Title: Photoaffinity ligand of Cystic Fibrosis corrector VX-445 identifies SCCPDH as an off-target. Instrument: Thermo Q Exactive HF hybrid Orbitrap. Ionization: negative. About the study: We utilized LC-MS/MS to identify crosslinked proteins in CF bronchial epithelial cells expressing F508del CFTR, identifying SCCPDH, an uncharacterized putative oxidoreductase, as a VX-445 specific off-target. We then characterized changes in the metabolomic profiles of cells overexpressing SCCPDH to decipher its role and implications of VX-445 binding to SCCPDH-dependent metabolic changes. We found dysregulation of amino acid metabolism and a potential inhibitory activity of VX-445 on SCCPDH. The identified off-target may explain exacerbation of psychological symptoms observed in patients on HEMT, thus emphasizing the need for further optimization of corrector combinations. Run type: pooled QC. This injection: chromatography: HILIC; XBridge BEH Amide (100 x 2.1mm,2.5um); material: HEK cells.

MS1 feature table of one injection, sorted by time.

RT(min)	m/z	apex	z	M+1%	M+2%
0.43	106.041	1.1e5	-	-	-
0.48	106.041	1.9e5	-	-	-
0.48	83.025	3.0e4	-	-	-
0.50	162.838	1.3e5	-	-	-
0.53	164.835	4.4e4	-	-	-
0.55	160.841	1.4e5	-	-	-
0.56	106.041	1.7e5	-	-	-
0.60	106.040	1.4e5	-	-	-
0.61	117.928	3.0e4	-	-	-
0.63	106.041	2.1e5	-	-	-
0.63	83.025	2.6e4	-	-	-
0.66	106.041	1.8e5	-	-	-
0.72	106.041	1.3e5	-	-	-
0.75	116.928	2.3e5	-	-	-
0.75	106.041	1.1e5	-	-	-
0.84	173.926	2.7e4	-	-	-
0.90	106.040	1.7e5	-	-	-
0.97	106.041	1.1e5	-	-	-
1.04	106.040	2.1e5	-	-	-
1.10	106.041	1.3e5	-	-	-
1.15	115.920	4.2e4	-	-	-
1.16	106.040	6.7e4	-	-	-
1.17	489.278	9.4e4	1	32	-
1.18	589.062	5.7e4	-	-	-
1.18	447.092	3.0e4	-	-	-
1.18	543.057	2.6e4	-	-	-
1.18	403.066	7.9e4	-	-	-
1.18	603.115	3.1e4	1	33	-
1.18	557.109	2.8e4	-	-	-
1.19	485.069	1.3e5	1	20	-
1.19	825.109	4.7e4	1	39	-
1.19	658.158	3.6e4	-	-	-
1.19	730.180	1.5e5	-	-	-
1.19	732.177	4.3e4	-	-	-
1.20	596.228	7.3e4	1	31	-
1.20	473.283	6.5e4	-	-	-
1.20	507.121	1.8e5	1	36	22
1.20	387.097	1.3e5	1	22	-
1.20	433.103	1.2e5	1	19	18
1.20	150.008	6.2e4	-	-	-
